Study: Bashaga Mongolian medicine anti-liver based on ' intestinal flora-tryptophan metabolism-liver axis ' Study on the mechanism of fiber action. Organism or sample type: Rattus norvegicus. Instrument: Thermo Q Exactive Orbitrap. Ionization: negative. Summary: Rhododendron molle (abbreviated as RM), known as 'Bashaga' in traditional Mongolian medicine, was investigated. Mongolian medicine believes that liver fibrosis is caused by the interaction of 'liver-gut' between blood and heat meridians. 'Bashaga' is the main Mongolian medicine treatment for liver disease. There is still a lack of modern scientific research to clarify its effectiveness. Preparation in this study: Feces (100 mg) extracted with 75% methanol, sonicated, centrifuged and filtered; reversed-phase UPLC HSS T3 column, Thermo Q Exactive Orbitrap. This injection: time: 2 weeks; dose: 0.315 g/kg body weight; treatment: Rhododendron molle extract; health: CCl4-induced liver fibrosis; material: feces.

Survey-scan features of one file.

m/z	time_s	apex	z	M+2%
576.187	437	2.2e5	-	-
544.250	437	2.1e5	-	-
571.195	437	1.5e5	-	-
535.305	437	8.8e4	-	-
516.150	440	4.5e5	-	-
552.126	440	3.5e5	-	-
521.293	440	3.4e5	-	-
518.146	440	3.2e5	1	-
134.864	440	2.9e5	-	-
277.181	440	1.7e5	-	-
514.134	442	2.9e5	-	-
603.343	442	2.4e5	-	-
527.260	442	2.2e5	-	-
265.217	442	1.6e5	-	-
559.197	442	1.5e5	-	-
542.369	442	1.4e5	-	-
229.180	442	9.6e4	-	-
139.872	442	8.4e4	-	-
425.291	442	7.8e4	-	-
186.897	444	4.4e5	-	-
128.009	444	4.3e5	-	-
174.955	444	2.2e5	-	-
487.343	444	2.1e5	1	-
479.374	444	1.7e5	-	-
519.332	444	1.5e5	-	-
309.170	444	1.0e5	-	-
635.321	444	9.5e4	-	-
120.897	444	8.5e4	-	-
363.254	444	6.2e4	-	-
159.878	444	5.9e4	-	-
637.140	444	5.6e4	-	-
551.303	444	5.0e4	-	-
129.054	444	4.3e4	-	-
507.369	444	3.5e4	-	-
337.205	446	5.6e5	1	-
170.883	446	3.6e5	-	-
509.295	446	2.1e5	-	-
459.311	446	1.2e5	1	-
171.019	446	1.2e5	-	-
341.233	446	1.1e5	-	-
